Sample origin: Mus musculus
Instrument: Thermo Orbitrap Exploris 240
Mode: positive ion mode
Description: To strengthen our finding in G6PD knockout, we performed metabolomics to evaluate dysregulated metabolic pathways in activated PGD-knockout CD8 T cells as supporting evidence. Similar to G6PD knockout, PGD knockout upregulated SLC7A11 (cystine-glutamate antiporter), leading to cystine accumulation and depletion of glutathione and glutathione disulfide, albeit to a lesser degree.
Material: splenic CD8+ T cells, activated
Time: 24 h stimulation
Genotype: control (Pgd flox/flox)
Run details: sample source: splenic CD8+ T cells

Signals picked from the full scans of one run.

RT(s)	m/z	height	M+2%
68	122.096	1.9e6	-
69	139.123	4.0e6	-
71	195.123	3.7e6	-
72	132.102	9.5e5	-
79	195.123	3.8e6	-
79	178.159	9.1e5	-
87	157.133	4.7e6	-
87	132.102	8.6e5	-
88	139.123	5.6e6	-
90	178.159	8.7e5	-
93	239.149	2.8e6	-
95	132.102	8.9e5	-
97	122.096	1.8e6	-
98	150.128	1.0e6	-
98	167.154	7.0e5	-
100	132.102	8.6e5	-
107	122.096	1.8e6	-
112	240.180	3.2e6	-
112	284.207	2.5e6	-
112	328.233	9.6e5	-
113	157.134	5.1e6	-
113	164.143	1.4e6	-
113	150.128	1.3e6	-
113	210.196	1.2e6	-
113	167.154	1.1e6	-
113	178.159	1.1e6	-
113	132.102	9.5e5	-
114	532.354	3.6e7	6
114	504.324	1.2e7	5
114	560.386	8.8e6	7
114	139.123	6.4e6	-
114	545.350	5.2e6	6
114	122.096	2.5e6	-
114	633.476	1.8e6	8
114	643.424	1.3e6	-
114	586.402	9.9e5	6
114	618.392	7.9e5	6
114	576.382	7.7e5	7
114	601.414	6.8e5	43
115	604.413	8.3e5	7
